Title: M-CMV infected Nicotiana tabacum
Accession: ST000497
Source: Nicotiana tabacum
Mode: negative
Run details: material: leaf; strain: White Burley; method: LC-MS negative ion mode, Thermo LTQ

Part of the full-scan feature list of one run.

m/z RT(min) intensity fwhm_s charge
367.9 0.63 3.8e3 2 -
240.9 0.63 3.8e3 3 -
169.0 0.63 3.8e3 2 -
496.3 0.63 3.7e3 5 -
557.0 0.63 3.7e3 5 -
228.0 0.63 3.7e3 3 -
548.9 0.63 3.6e3 3 -
554.7 0.63 3.6e3 2 -
493.9 0.63 3.5e3 3 -
272.9 0.63 3.4e3 2 -
447.8 0.63 3.4e3 8 -
564.8 0.63 3.3e3 5 -
505.9 0.63 3.3e3 4 -
406.9 0.63 3.1e3 3 -
526.8 0.63 3.1e3 3 -
559.8 0.63 3.1e3 2 -
297.0 0.63 3.1e3 3 -
333.9 0.63 3.0e3 2 -
607.7 0.63 3.0e3 6 -
148.9 0.63 3.0e3 2 -
321.9 0.63 3.0e3 8 -
604.7 0.63 3.0e3 4 -
632.8 0.63 2.9e3 4 -
483.9 0.63 2.8e3 3 -
214.0 0.63 2.8e3 3 -
407.9 0.63 2.7e3 2 -
773.0 0.63 2.6e3 4 -
631.9 0.63 2.6e3 3 -
200.1 0.63 2.6e3 2 -
545.7 0.63 2.6e3 3 -
769.7 0.63 2.6e3 3 -
562.7 0.63 2.5e3 2 -
595.4 0.63 2.5e3 4 -
727.7 0.63 2.5e3 6 -
736.0 0.63 2.4e3 5 -
696.0 0.63 2.4e3 7 -
660.9 0.63 2.4e3 4 -
683.6 0.63 2.3e3 3 -
427.8 0.63 2.3e3 6 -
695.1 0.63 2.2e3 5 -
686.8 0.63 2.1e3 4 -
664.8 0.63 1.9e3 4 -
120.1 0.64 4.9e3 5 -
310.8 0.64 4.8e3 2 -
312.9 0.64 4.0e3 2 -
311.9 0.64 3.5e3 2 -
550.7 0.64 3.5e3 4 -
412.7 0.64 3.5e3 4 -
574.8 0.64 3.4e3 4 -
610.9 0.64 3.3e3 4 -
525.8 0.64 3.0e3 8 -
680.9 0.64 3.0e3 4 -
730.5 0.64 2.6e3 4 -
575.7 0.64 2.6e3 3 -
383.8 0.64 2.6e3 3 -
537.7 0.64 2.6e3 3 -
834.6 0.64 2.2e3 5 -
429.0 0.64 2.0e3 5 -
726.7 0.64 2.0e3 3 -
573.8 0.64 1.9e3 3 -
781.3 0.64 1.9e3 4 -
338.8 0.65 5.3e3 4 -
439.7 0.65 4.8e3 2 -
292.1 0.65 4.6e3 4 -
511.7 0.65 3.3e3 3 -
642.6 0.65 3.2e3 2 -
754.1 0.65 3.0e3 4 -
600.8 0.65 2.8e3 3 -
707.7 0.65 2.8e3 4 -
551.8 0.65 2.6e3 5 -
614.8 0.65 2.5e3 5 -
652.7 0.65 2.5e3 3 -
714.7 0.65 2.4e3 5 -
641.7 0.65 2.4e3 3 -
718.6 0.65 2.3e3 6 -
713.7 0.65 2.2e3 5 -
780.3 0.65 2.2e3 4 -
585.8 0.65 2.1e3 3 -
794.7 0.65 2.1e3 4 -
817.6 0.65 2.1e3 3 -
733.7 0.65 2.1e3 4 -
613.9 0.65 2.0e3 5 -
670.9 0.65 2.0e3 3 -
625.8 0.65 2.0e3 4 -
810.5 0.65 1.9e3 4 -
176.1 0.65 1.7e3 3 -
665.7 0.65 1.6e3 4 -
438.7 0.65 5.7e3 3 -
335.9 0.65 5.3e3 3 -
539.7 0.65 5.1e3 3 -
568.8 0.65 4.8e3 3 -
768.7 0.65 4.7e3 3 -
401.9 0.65 4.5e3 4 -
666.6 0.65 4.5e3 2 -
440.8 0.65 4.5e3 3 -
667.6 0.65 4.4e3 3 1
298.7 0.65 4.2e3 2 -
743.8 0.65 3.9e3 3 -
639.7 0.65 3.8e3 4 -
640.7 0.65 3.5e3 3 -
549.9 0.65 3.4e3 4 -
319.9 0.65 3.4e3 7 -
576.7 0.65 3.0e3 2 -
704.8 0.65 3.0e3 5 -
761.7 0.65 2.9e3 4 1
688.6 0.65 2.7e3 5 -
477.8 0.65 2.7e3 4 -
669.5 0.65 2.7e3 4 -
687.6 0.65 2.7e3 4 -
770.6 0.65 2.6e3 3 -
689.7 0.65 2.6e3 3 -
741.6 0.65 2.5e3 4 -
777.7 0.65 2.3e3 4 -
552.9 0.65 2.2e3 5 -
841.7 0.65 2.2e3 4 -
676.4 0.65 2.2e3 4 -
763.6 0.65 2.1e3 4 -
684.6 0.65 2.1e3 4 -
795.7 0.65 2.1e3 4 -
972.5 0.65 2.0e3 4 -
844.6 0.65 2.0e3 3 -
827.7 0.65 1.9e3 2 -
400.9 0.66 4.9e3 4 -
463.8 0.66 4.8e3 5 -
751.8 0.66 3.4e3 3 1
970.5 0.66 3.4e3 3 -
702.6 0.66 3.1e3 4 -
703.7 0.66 3.0e3 3 -
722.2 0.66 3.0e3 4 -
759.7 0.66 3.0e3 3 -
803.9 0.66 2.8e3 3 1
649.9 0.66 2.5e3 3 -
808.5 0.66 2.4e3 4 -
734.9 0.66 2.3e3 5 -
627.8 0.66 2.3e3 6 -
812.7 0.66 2.3e3 4 -
711.7 0.66 2.3e3 5 -
787.7 0.66 2.2e3 3 -
671.6 0.66 2.2e3 5 -
915.7 0.66 2.0e3 2 -
798.7 0.66 1.8e3 5 -
721.1 0.66 1.8e3 5 -
805.8 0.66 1.8e3 3 -
347.9 0.66 1.8e3 6 -
913.4 0.66 1.8e3 5 -
811.6 0.66 1.6e3 4 -
975.9 0.66 1.4e3 3 -
260.2 0.67 5.2e3 4 -
441.9 0.67 3.7e3 5 -
386.0 0.67 3.3e3 5 -
800.3 0.67 2.9e3 4 -
788.8 0.67 2.9e3 2 -
447.0 0.67 2.5e3 4 -
652.0 0.67 2.2e3 6 -
773.7 0.67 2.1e3 4 -
330.0 0.67 1.9e3 5 -
791.0 0.67 1.7e3 3 -
952.6 0.67 1.4e3 3 -
715.4 0.67 1.3e3 4 -
449.0 0.67 5.9e3 3 -
104.1 0.67 5.6e3 3 -
433.0 0.67 5.4e3 4 -
370.0 0.67 5.3e3 2 -
378.0 0.67 4.9e3 4 -
349.0 0.67 4.5e3 3 -
331.1 0.67 4.1e3 2 -
636.0 0.67 3.9e3 2 1
434.0 0.67 3.7e3 5 -
380.1 0.67 3.4e3 2 -
305.2 0.67 3.4e3 4 -
634.9 0.67 3.2e3 6 -
612.1 0.67 3.1e3 2 -
598.1 0.67 3.1e3 4 -
823.6 0.67 3.0e3 3 -
802.6 0.67 2.8e3 3 -
644.1 0.67 2.2e3 3 -
739.5 0.67 2.1e3 4 -
522.0 0.67 2.0e3 4 -
861.4 0.67 2.0e3 3 -
864.3 0.67 1.6e3 4 -
959.6 0.67 1.6e3 4 -
783.0 0.67 1.6e3 4 -
679.1 0.67 1.3e3 4 -
122.2 0.68 5.7e3 2 -
395.0 0.68 4.8e3 2 -
269.1 0.68 4.7e3 3 -
148.1 0.68 4.3e3 5 -
426.0 0.68 4.1e3 4 -
613.0 0.68 3.9e3 2 -
342.1 0.68 3.7e3 4 -
629.1 0.68 3.5e3 2 1
220.1 0.68 3.4e3 8 -
395.9 0.68 3.1e3 7 -
298.1 0.68 2.4e3 6 -
760.8 0.68 2.4e3 3 -
832.6 0.68 2.4e3 3 -
955.5 0.68 2.4e3 4 -
308.0 0.68 2.3e3 8 -
877.8 0.68 2.3e3 3 -
169.1 0.68 2.1e3 5 -
